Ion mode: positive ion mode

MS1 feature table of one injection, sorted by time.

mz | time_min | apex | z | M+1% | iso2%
169.013 | 1.07 | 1.4e1 | - | - | -
134.043 | 1.10 | 2.0e1 | - | - | -
128.956 | 1.11 | 1.5e1 | - | - | -
519.007 | 1.12 | 1.6e1 | - | - | -
499.107 | 1.12 | 1.4e1 | - | - | -
147.074 | 1.14 | 1.8e1 | - | - | -
245.000 | 1.14 | 1.8e1 | - | - | -
322.969 | 1.16 | 2.9e1 | - | - | -
189.040 | 1.16 | 1.6e1 | - | - | -
118.089 | 1.17 | 2.3e1 | - | - | -
165.053 | 1.18 | 2.2e1 | - | - | -
115.041 | 1.19 | 1.6e1 | - | - | -
455.105 | 1.19 | 1.3e1 | - | - | -
365.108 | 1.20 | 3.9e1 | - | - | -
147.080 | 1.20 | 2.1e1 | - | - | -
134.044 | 1.20 | 1.9e1 | - | - | -
242.992 | 1.21 | 2.1e1 | - | - | -
148.062 | 1.22 | 4.8e1 | - | - | -
396.043 | 1.23 | 2.4e1 | - | - | -
325.041 | 1.23 | 5.5e1 | - | - | -
365.101 | 1.23 | 3.4e1 | - | - | -
264.024 | 1.23 | 1.4e1 | - | - | -
147.077 | 1.24 | 2.3e1 | - | - | -
129.020 | 1.25 | 2.3e1 | - | - | -
111.010 | 1.27 | 1.3e1 | - | - | -
189.038 | 1.29 | 1.6e1 | - | - | -
514.126 | 1.30 | 5.4e1 | - | - | -
129.016 | 1.30 | 3.6e1 | - | - | -
115.042 | 1.31 | 1.8e1 | - | - | -
460.206 | 1.32 | 4.7e1 | - | - | -
392.968 | 1.32 | 1.2e1 | - | - | -
101.024 | 1.33 | 1.9e1 | - | - | -
279.033 | 1.33 | 1.6e1 | - | - | -
645.171 | 1.33 | 1.4e1 | - | - | -
124.039 | 1.34 | 3.5e1 | - | - | -
589.072 | 1.34 | 1.6e1 | - | - | -
393.980 | 1.37 | 3.7e1 | - | - | -
230.991 | 1.37 | 3.7e1 | - | - | -
157.012 | 1.37 | 3.4e1 | - | - | -
111.013 | 1.37 | 2.6e1 | - | - | -
124.045 | 1.37 | 1.6e1 | - | - | -
158.963 | 1.37 | 1.5e1 | - | - | -
407.984 | 1.38 | 1.4e1 | - | - | -
130.968 | 1.38 | 1.4e1 | - | - | -
215.017 | 1.39 | 2.0e1 | - | - | -
127.036 | 1.39 | 1.6e1 | - | - | -
141.957 | 1.40 | 3.1e1 | - | - | -
157.017 | 1.41 | 2.6e1 | - | - | -
277.030 | 1.42 | 5.4e1 | - | - | -
104.054 | 1.43 | 3.2e1 | - | - | -
158.966 | 1.43 | 2.1e1 | - | - | -
335.950 | 1.43 | 1.5e1 | - | - | -
589.069 | 1.44 | 1.4e1 | - | - | -
348.075 | 1.45 | 5.6e1 | - | - | -
148.063 | 1.45 | 3.4e1 | - | - | -
127.041 | 1.45 | 1.4e1 | - | - | -
134.040 | 1.45 | 2.3e1 | - | - | -
118.086 | 1.47 | 2.2e1 | - | - | -
189.046 | 1.47 | 1.3e1 | - | - | -
143.037 | 1.48 | 4.8e1 | - | - | -
148.060 | 1.48 | 3.5e1 | - | - | -
664.103 | 1.48 | 1.5e1 | - | - | -
405.984 | 1.49 | 4.2e1 | - | - | -
461.974 | 1.49 | 2.4e1 | - | - | -
451.985 | 1.49 | 2.3e1 | - | - | -
121.066 | 1.49 | 1.6e1 | - | - | -
308.088 | 1.49 | 1.1e1 | - | - | -
113.024 | 1.50 | 6.3e1 | - | - | -
125.024 | 1.50 | 5.3e1 | - | - | -
452.985 | 1.50 | 3.2e1 | - | - | -
244.987 | 1.50 | 2.7e1 | - | - | -
446.971 | 1.50 | 1.8e1 | - | - | -
426.013 | 1.50 | 1.4e1 | - | - | -
427.010 | 1.51 | 1.2e1 | - | - | -
215.015 | 1.51 | 5.2e1 | - | - | -
147.030 | 1.52 | 5.3e1 | - | - | -
175.025 | 1.52 | 3.7e1 | - | - | -
442.983 | 1.52 | 3.2e1 | - | - | -
338.095 | 1.53 | 4.2e1 | - | - | -
193.037 | 1.53 | 2.0e1 | - | - | -
210.059 | 1.53 | 1.5e1 | - | - | -
232.987 | 1.53 | 1.5e1 | - | - | -
229.158 | 1.54 | 5.8e1 | - | - | -
338.089 | 1.54 | 3.9e1 | - | - | -
568.135 | 1.54 | 2.6e1 | - | - | -
390.999 | 1.54 | 1.5e1 | - | - | -
130.052 | 1.55 | 4.8e1 | - | - | -
291.956 | 1.55 | 1.9e1 | - | - | -
188.097 | 1.55 | 1.4e1 | - | - | -
673.177 | 1.56 | 5.4e1 | - | - | -
104.109 | 1.56 | 2.5e1 | - | - | -
128.951 | 1.56 | 2.1e1 | - | - | -
130.050 | 1.57 | 4.3e1 | - | - | -
116.071 | 1.57 | 1.5e1 | - | - | -
346.113 | 1.59 | 1.4e1 | - | - | -
113.962 | 1.60 | 2.7e1 | - | - | -
166.064 | 1.63 | 3.7e1 | - | - | -
121.065 | 1.66 | 1.8e1 | - | - | -
130.967 | 1.67 | 3.0e1 | - | - | -
228.967 | 1.67 | 2.3e1 | - | - | -
229.159 | 1.69 | 1.4e1 | - | - | -
170.084 | 1.70 | 2.7e1 | - | - | -
322.586 | 1.72 | 1.3e1 | - | - | -
128.951 | 1.73 | 2.6e1 | - | - | -
246.147 | 1.73 | 1.6e1 | - | - | -
113.966 | 1.73 | 3.3e1 | - | - | -
143.959 | 1.73 | 1.5e1 | - | - | -
524.207 | 1.74 | 1.9e1 | - | - | -
141.960 | 1.75 | 5.5e1 | - | - | -
148.065 | 1.75 | 1.1e1 | - | - | -
136.077 | 1.77 | 1.3e1 | - | - | -
158.963 | 1.78 | 4.2e1 | - | - | -
348.073 | 1.78 | 3.5e1 | - | - | -
166.059 | 1.81 | 6.4e1 | - | - | -
121.065 | 1.81 | 4.4e1 | - | - | -
538.127 | 1.82 | 4.2e1 | - | - | -
568.131 | 1.82 | 1.5e1 | - | - | -
187.107 | 1.82 | 1.5e1 | - | - | -
158.007 | 1.82 | 1.4e1 | - | - | -
148.059 | 1.82 | 1.2e1 | - | - | -
113.035 | 1.84 | 5.8e1 | - | - | -
113.967 | 1.87 | 3.4e1 | - | - | -
213.120 | 1.87 | 1.6e1 | - | - | -
130.050 | 1.89 | 6.4e1 | - | - | -
269.162 | 1.89 | 6.2e1 | - | - | -
241.157 | 1.89 | 5.6e1 | - | - | -
219.135 | 1.89 | 4.7e1 | - | - | -
119.050 | 1.89 | 4.7e1 | - | - | -
289.977 | 1.89 | 4.6e1 | - | - | -
159.032 | 1.89 | 2.1e1 | - | - | -
409.087 | 1.89 | 1.9e1 | - | - | -
334.035 | 1.89 | 1.9e1 | - | - | -
356.078 | 1.89 | 1.2e1 | - | - | -
152.059 | 1.90 | 4.7e1 | - | - | -
217.955 | 1.90 | 1.9e1 | - | - | -
269.563 | 1.90 | 1.3e1 | - | - | -
449.214 | 1.91 | 1.9e1 | - | - | -
261.162 | 1.91 | 1.6e1 | - | - | -
170.047 | 1.92 | 3.8e1 | - | - | -
128.950 | 1.93 | 2.7e1 | - | - | -
246.141 | 1.93 | 1.7e1 | - | - | -
142.047 | 1.93 | 1.4e1 | - | - | -
104.107 | 1.94 | 1.2e1 | - | - | -
169.014 | 1.94 | 5.4e1 | - | - | -
133.105 | 1.95 | 5.9e1 | - | - | -
636.093 | 1.95 | 1.4e1 | - | - | -
307.578 | 1.97 | 1.3e1 | - | - | -
643.157 | 1.97 | 1.2e1 | - | - | -
141.961 | 1.99 | 3.9e1 | - | - | -
247.130 | 2.00 | 3.8e1 | - | - | -
128.951 | 2.00 | 2.7e1 | - | - | -
175.111 | 2.00 | 1.4e1 | - | - | -
233.145 | 2.01 | 4.5e1 | - | - | -
111.020 | 2.01 | 1.2e1 | - | - | -
288.203 | 2.04 | 4.8e1 | - | - | -
258.145 | 2.04 | 3.6e1 | - | - | -
239.103 | 2.09 | 2.3e1 | - | - | -
111.019 | 2.09 | 1.5e1 | - | - | -
114.967 | 2.09 | 1.2e1 | - | - | -
141.961 | 2.10 | 4.7e1 | - | - | -
201.125 | 2.13 | 1.7e1 | - | - | -
306.049 | 2.13 | 1.3e1 | - | - | -
186.956 | 2.16 | 1.8e1 | - | - | -
422.121 | 2.16 | 1.2e1 | - | - | -
268.106 | 2.17 | 2.3e1 | - | - | -
364.052 | 2.18 | 1.1e1 | - | - | -
347.188 | 2.19 | 1.1e1 | - | - | -
481.105 | 2.20 | 3.0e1 | - | - | -
113.965 | 2.22 | 5.5e1 | - | - | -
166.086 | 2.22 | 1.6e1 | - | - | -
128.950 | 2.23 | 3.5e1 | - | - | -
111.019 | 2.23 | 2.2e1 | - | - | -
186.962 | 2.23 | 1.8e1 | - | - | -
574.122 | 2.23 | 1.5e1 | - | - | -
361.202 | 2.24 | 1.6e1 | - | - | -
102.092 | 2.24 | 1.2e1 | - | - | -
112.959 | 2.24 | 1.1e1 | - | - | -
141.960 | 2.26 | 4.7e1 | - | - | -
185.000 | 2.26 | 1.5e1 | - | - | -
206.102 | 2.27 | 2.3e1 | - | - | -
279.099 | 2.28 | 1.2e1 | - | - | -
356.019 | 2.29 | 1.5e1 | - | - | -
128.953 | 2.31 | 3.1e1 | - | - | -
130.011 | 2.31 | 1.4e1 | - | - | -
206.048 | 2.32 | 1.7e1 | - | - | -
141.053 | 2.32 | 1.2e1 | - | - | -
286.140 | 2.33 | 2.9e1 | - | - | -
283.131 | 2.34 | 6.0e1 | - | - | -
158.001 | 2.35 | 2.5e1 | - | - | -
554.710 | 2.35 | 1.8e1 | - | - | -
111.022 | 2.37 | 1.4e1 | - | - | -
268.111 | 2.37 | 1.2e1 | - | - | -
102.013 | 2.38 | 1.3e1 | - | - | -
186.953 | 2.38 | 1.8e1 | - | - | -
535.136 | 2.41 | 2.8e1 | - | - | -
328.193 | 2.42 | 3.9e1 | - | - | -
121.085 | 2.42 | 2.7e1 | - | - | -
166.091 | 2.44 | 1.1e1 | - | - | -
145.931 | 2.46 | 1.5e1 | - | - | -
118.089 | 2.47 | 1.5e1 | - | - | -
102.090 | 2.47 | 1.3e1 | - | - | -
158.004 | 2.49 | 2.5e1 | - | - | -
116.068 | 2.50 | 1.6e1 | - | - | -
130.967 | 2.51 | 4.3e1 | - | - | -
116.073 | 2.51 | 2.7e1 | - | - | -
219.966 | 2.52 | 2.3e1 | - | - | -
186.954 | 2.52 | 1.9e1 | - | - | -
111.018 | 2.52 | 1.7e1 | - | - | -
304.150 | 2.52 | 1.5e1 | - | - | -
180.087 | 2.53 | 2.1e1 | - | - | -
318.168 | 2.53 | 1.8e1 | - | - | -
103.056 | 2.55 | 5.7e1 | - | - | -
149.064 | 2.56 | 5.4e1 | - | - | -
107.052 | 2.56 | 2.8e1 | - | - | -
179.072 | 2.59 | 3.1e1 | - | - | -
395.135 | 2.59 | 2.4e1 | - | - | -
137.062 | 2.60 | 5.9e1 | - | - | -
128.954 | 2.60 | 3.9e1 | - | - | -
288.202 | 2.60 | 2.4e1 | - | - | -
504.226 | 2.63 | 2.2e1 | - | - | -
317.185 | 2.64 | 4.2e1 | - | - | -
200.136 | 2.64 | 1.7e1 | - | - | -
169.052 | 2.65 | 3.6e1 | - | - | -
371.007 | 2.66 | 3.7e1 | - | - | -
382.170 | 2.66 | 2.8e1 | - | - | -
157.135 | 2.66 | 2.6e1 | - | - | -
195.123 | 2.66 | 2.1e1 | - | - | -
185.132 | 2.66 | 1.5e1 | - | - | -
261.047 | 2.66 | 3.1e1 | - | - | -
137.021 | 2.66 | 2.7e1 | - | - | -
165.057 | 2.68 | 6.0e1 | - | - | -
433.196 | 2.68 | 2.9e1 | - | - | -
123.046 | 2.69 | 4.3e1 | - | - | -
130.008 | 2.71 | 1.3e1 | - | - | -
319.035 | 2.71 | 1.1e1 | - | - | -
132.105 | 2.74 | 1.9e1 | - | - | -
331.204 | 2.74 | 1.7e1 | - | - | -
201.125 | 2.76 | 2.1e1 | - | - | -
112.078 | 2.76 | 1.7e1 | - | - | -
516.232 | 2.77 | 3.2e1 | - | - | -
158.001 | 2.77 | 2.4e1 | - | - | -
177.055 | 2.77 | 1.2e1 | - | - | -
246.146 | 2.77 | 5.5e1 | - | - | -
159.028 | 2.78 | 3.8e1 | - | - | -
331.000 | 2.78 | 3.4e1 | - | - | -
242.154 | 2.78 | 2.7e1 | - | - | -
143.116 | 2.78 | 2.5e1 | - | - | -
275.015 | 2.78 | 1.5e1 | - | - | -
260.164 | 2.79 | 5.2e1 | - | - | -
158.083 | 2.79 | 2.2e1 | - | - | -
404.149 | 2.79 | 1.8e1 | - | - | -
186.964 | 2.80 | 2.1e1 | - | - | -
115.967 | 2.83 | 1.3e1 | - | - | -
145.936 | 2.87 | 1.1e1 | - | - | -
189.125 | 2.88 | 4.3e1 | - | - | -
186.959 | 2.88 | 2.4e1 | - | - | -
363.164 | 2.91 | 4.8e1 | - | - | -
360.211 | 2.91 | 3.4e1 | - | - | -
116.075 | 2.91 | 1.2e1 | - | - | -
179.130 | 2.92 | 1.7e1 | - | - | -
135.105 | 2.93 | 4.2e1 | - | - | -
247.131 | 2.93 | 4.2e1 | - | - | -
351.070 | 2.93 | 1.6e1 | - | - | -
342.211 | 2.94 | 5.3e1 | - | - | -
229.158 | 2.94 | 4.3e1 | - | - | -
332.221 | 2.96 | 3.0e1 | - | - | -
388.216 | 2.96 | 1.3e1 | - | - | -
141.961 | 2.97 | 4.5e1 | - | - | -
186.961 | 2.99 | 2.2e1 | - | - | -
235.062 | 2.99 | 1.9e1 | - | - | -
186.955 | 3.02 | 2.3e1 | - | - | -
115.969 | 3.02 | 1.3e1 | - | - | -
146.060 | 3.04 | 3.3e1 | - | - | -
700.154 | 3.06 | 4.1e1 | - | - | -
130.967 | 3.07 | 5.1e1 | - | - | -
114.973 | 3.10 | 1.5e1 | - | - | -
302.206 | 3.12 | 1.4e1 | - | - | -
116.073 | 3.13 | 1.8e1 | - | - | -
265.156 | 3.14 | 4.4e1 | - | - | -
158.964 | 3.15 | 6.4e1 | - | - | -
229.157 | 3.17 | 6.6e1 | - | - | -
700.151 | 3.17 | 3.7e1 | - | - | -
158.005 | 3.18 | 2.7e1 | - | - | -
186.957 | 3.18 | 2.2e1 | - | - | -
223.108 | 3.20 | 3.8e1 | - | - | -
159.095 | 3.20 | 2.8e1 | - | - | -
209.092 | 3.20 | 1.8e1 | - | - | -
206.102 | 3.21 | 6.4e1 | - | - | -
190.083 | 3.21 | 2.3e1 | - | - | -
321.163 | 3.21 | 1.3e1 | - | - | -
249.076 | 3.23 | 4.8e1 | - | - | -
140.048 | 3.24 | 2.3e1 | - | - | -
787.182 | 3.25 | 3.9e1 | 1 | 34 | -
166.091 | 3.25 | 2.4e1 | - | - | -
417.241 | 3.25 | 1.4e1 | - | - | -
158.001 | 3.26 | 2.8e1 | - | - | -
177.051 | 3.26 | 1.2e1 | - | - | -
102.092 | 3.27 | 1.2e1 | - | - | -
743.206 | 3.28 | 2.7e1 | - | - | -
175.106 | 3.30 | 1.5e1 | - | - | -
115.968 | 3.30 | 1.2e1 | - | - | -
338.086 | 3.31 | 5.8e1 | - | - | -
374.225 | 3.31 | 3.1e1 | - | - | -
375.216 | 3.31 | 2.3e1 | - | - | -
277.120 | 3.32 | 5.6e1 | - | - | -
186.955 | 3.32 | 2.6e1 | - | - | -
128.953 | 3.33 | 4.3e1 | - | - | -
513.061 | 3.33 | 2.2e1 | - | - | -
728.191 | 3.35 | 1.4e1 | - | - | -
263.143 | 3.36 | 4.7e1 | - | - | -
158.002 | 3.37 | 2.9e1 | - | - | -
145.932 | 3.37 | 1.3e1 | - | - | -
141.960 | 3.38 | 3.7e1 | - | - | -
743.199 | 3.40 | 2.9e1 | - | - | -
599.161 | 3.41 | 5.7e1 | - | - | -
435.179 | 3.42 | 1.6e1 | - | - | -
449.164 | 3.44 | 3.6e1 | - | - | -
147.046 | 3.45 | 3.5e1 | - | - | -
303.141 | 3.45 | 2.0e1 | - | - | -
141.962 | 3.46 | 4.2e1 | - | - | -
130.967 | 3.47 | 4.8e1 | - | - | -
436.162 | 3.48 | 1.8e1 | - | - | -
111.020 | 3.49 | 2.4e1 | - | - | -
169.974 | 3.50 | 1.2e1 | - | - | -
158.004 | 3.51 | 2.7e1 | - | - | -
263.140 | 3.55 | 2.8e1 | - | - | -
111.979 | 3.55 | 1.2e1 | - | - | -
127.076 | 3.56 | 5.2e1 | - | - | -
743.193 | 3.57 | 4.4e1 | - | - | -
295.126 | 3.59 | 5.9e1 | - | - | -
604.121 | 3.60 | 1.7e1 | - | - | -
1741.427 | 3.61 | 5.3e1 | - | - | -
597.141 | 3.62 | 3.5e1 | - | - | -
612.118 | 3.63 | 1.9e1 | - | - | -
438.188 | 3.64 | 4.9e1 | - | - | -
130.157 | 3.64 | 1.7e1 | - | - | -
382.251 | 3.65 | 1.9e1 | - | - | -
691.048 | 3.65 | 1.3e1 | - | - | -
130.965 | 3.66 | 3.0e1 | - | - | -
288.029 | 3.66 | 1.4e1 | - | - | -
727.194 | 3.67 | 6.4e1 | - | - | -
130.969 | 3.67 | 4.1e1 | - | - | -
114.974 | 3.68 | 1.2e1 | - | - | -
102.017 | 3.68 | 1.2e1 | - | - | -
186.956 | 3.70 | 2.5e1 | - | - | -
617.259 | 3.70 | 1.5e1 | - | - | -
655.179 | 3.71 | 3.6e1 | - | - | -
158.003 | 3.71 | 2.5e1 | - | - | -
409.212 | 3.71 | 1.5e1 | - | - | -
328.227 | 3.72 | 1.1e1 | - | - | -
743.197 | 3.73 | 5.7e1 | - | - | -
128.953 | 3.74 | 4.7e1 | - | - | -
113.965 | 3.75 | 5.7e1 | - | - | -
728.215 | 3.75 | 1.7e1 | - | - | -
102.012 | 3.75 | 1.2e1 | - | - | -
130.966 | 3.76 | 4.4e1 | - | - | -
668.358 | 3.76 | 1.6e1 | - | - | -
115.964 | 3.79 | 1.3e1 | - | - | -
111.022 | 3.80 | 2.4e1 | - | - | -
597.149 | 3.81 | 6.4e1 | - | - | -
607.604 | 3.81 | 5.7e1 | - | - | -
564.135 | 3.81 | 4.9e1 | - | - | -
681.075 | 3.81 | 4.6e1 | - | - | -
318.201 | 3.81 | 2.2e1 | - | - | -
366.197 | 3.81 | 2.2e1 | - | - | -
584.668 | 3.81 | 2.1e1 | - | - | -
1247.198 | 3.81 | 1.7e1 | - | - | -
610.098 | 3.81 | 1.4e1 | - | - | -
111.980 | 3.81 | 1.3e1 | - | - | -
1163.310 | 3.82 | 5.7e1 | - | - | -
1216.213 | 3.82 | 4.2e1 | - | - | -
724.048 | 3.82 | 2.0e1 | - | - | -
629.145 | 3.82 | 1.4e1 | - | - | -
1218.215 | 3.83 | 1.4e1 | - | - | -
177.056 | 3.84 | 3.3e1 | - | - | -
186.957 | 3.84 | 1.9e1 | - | - | -
130.969 | 3.85 | 3.9e1 | - | - | -
431.274 | 3.85 | 2.8e1 | - | - | -
607.111 | 3.86 | 1.5e1 | - | - | -
608.605 | 3.86 | 5.8e1 | - | - | -
1216.187 | 3.86 | 3.2e1 | - | - | -
318.033 | 3.86 | 2.4e1 | - | - | -
1744.438 | 3.86 | 1.6e1 | - | - | -
607.591 | 3.87 | 5.6e1 | - | - | -
603.120 | 3.87 | 5.5e1 | - | - | -
408.179 | 3.87 | 3.0e1 | - | - | -
409.179 | 3.87 | 2.1e1 | - | - | -
1794.328 | 3.87 | 2.0e1 | - | - | -
102.014 | 3.87 | 1.2e1 | - | - | -
207.134 | 3.88 | 3.7e1 | - | - | -
1198.197 | 3.89 | 4.1e1 | - | - | -
618.063 | 3.89 | 2.7e1 | - | - | -
1185.216 | 3.89 | 1.7e1 | - | - | -
708.051 | 3.89 | 1.6e1 | - | - | -
600.116 | 3.90 | 4.3e1 | - | - | -
587.130 | 3.90 | 3.2e1 | - | - | -
1184.231 | 3.90 | 1.9e1 | - | - | -
328.222 | 3.90 | 1.9e1 | - | - | -
548.140 | 3.91 | 6.1e1 | - | - | -
745.347 | 3.91 | 1.7e1 | - | - | -
